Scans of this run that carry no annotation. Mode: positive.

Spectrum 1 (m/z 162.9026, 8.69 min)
mass 162.1022 | relInt 35,
mass 162.9053 | relInt 29,
mass 163.0963 | relInt 100

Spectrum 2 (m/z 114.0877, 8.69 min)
mass 86.0622 | relInt 37,
mass 114.0901 | relInt 100

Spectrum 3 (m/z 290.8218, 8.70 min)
mass 98.9588 | relInt 22,
mass 184.8847 | relInt 19,
mass 204.0265 | relInt 21,
mass 246.1980 | relInt 22,
mass 249.9583 | relInt 23,
mass 264.8634 | relInt 22,
mass 274.1950 | relInt 21,
mass 289.1296 | relInt 100

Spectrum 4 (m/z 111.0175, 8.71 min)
mass 79.9991 | relInt 100,
mass 91.0078 | relInt 82,
mass 98.9624 | relInt 62,
mass 102.9559 | relInt 34

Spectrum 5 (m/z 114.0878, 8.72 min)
mass 102.5072 | relInt 19,
mass 114.0892 | relInt 100

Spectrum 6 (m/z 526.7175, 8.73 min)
mass 190.9003 | relInt 100,
mass 191.1371 | relInt 4,
mass 192.1150 | relInt 12,
mass 208.9103 | relInt 26,
mass 209.9033 | relInt 11,
mass 211.0447 | relInt 12,
mass 357.8445 | relInt 14,
mass 384.7334 | relInt 8,
mass 388.8634 | relInt 8,
mass 402.7421 | relInt 9,
mass 405.8288 | relInt 12,
mass 423.8130 | relInt 6,
mass 457.7037 | relInt 9,
mass 462.7437 | relInt 10,
mass 482.2777 | relInt 15,
mass 491.3470 | relInt 12,
mass 505.6826 | relInt 14

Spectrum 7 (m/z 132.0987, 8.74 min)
mass 86.1023 | relInt 27,
mass 91.0040 | relInt 23,
mass 115.9571 | relInt 3,
mass 132.0987 | relInt 100

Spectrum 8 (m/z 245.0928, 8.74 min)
mass 90.9784 | relInt 78,
mass 203.1259 | relInt 100,
mass 218.1321 | relInt 78,
mass 227.1938 | relInt 65,
mass 228.8945 | relInt 76,
mass 229.1026 | relInt 80

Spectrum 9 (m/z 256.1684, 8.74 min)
mass 89.0583 | relInt 5,
mass 90.9769 | relInt 26,
mass 132.0470 | relInt 19,
mass 133.0893 | relInt 22,
mass 151.0962 | relInt 20,
mass 162.0986 | relInt 31,
mass 215.8910 | relInt 30,
mass 221.1292 | relInt 15,
mass 228.8916 | relInt 22,
mass 238.0649 | relInt 17,
mass 239.1478 | relInt 100,
mass 254.2323 | relInt 21

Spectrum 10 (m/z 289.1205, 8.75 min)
mass 138.0277 | relInt 22,
mass 184.8881 | relInt 13,
mass 195.8649 | relInt 11,
mass 242.8384 | relInt 17,
mass 253.1396 | relInt 15,
mass 287.1440 | relInt 15,
mass 289.1218 | relInt 100

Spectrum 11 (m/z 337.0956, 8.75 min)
mass 97.0955 | relInt 95,
mass 117.0872 | relInt 57,
mass 200.9453 | relInt 100,
mass 201.0518 | relInt 92,
mass 328.8972 | relInt 68,
mass 335.1846 | relInt 65

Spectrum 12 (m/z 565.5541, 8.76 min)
mass 133.9854 | relInt 5,
mass 149.1278 | relInt 5,
mass 280.9269 | relInt 4,
mass 281.2953 | relInt 20,
mass 281.3434 | relInt 4,
mass 282.1270 | relInt 4,
mass 282.2780 | relInt 100,
mass 283.2833 | relInt 20,
mass 284.2756 | relInt 5,
mass 299.3036 | relInt 22,
mass 300.3019 | relInt 5,
mass 309.3308 | relInt 18,
mass 310.3101 | relInt 79,
mass 311.3121 | relInt 13,
mass 312.3089 | relInt 4,
mass 327.3343 | relInt 13,
mass 328.3423 | relInt 3,
mass 329.3373 | relInt 6,
mass 453.0738 | relInt 3,
mass 562.1711 | relInt 5

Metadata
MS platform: maXis
Preparation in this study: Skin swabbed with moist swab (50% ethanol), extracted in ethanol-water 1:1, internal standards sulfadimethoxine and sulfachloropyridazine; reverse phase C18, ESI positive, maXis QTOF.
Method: C18 reverse phase, ESI positive, maXis
Run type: pooled QC
Dataset: Shiseido skin samples
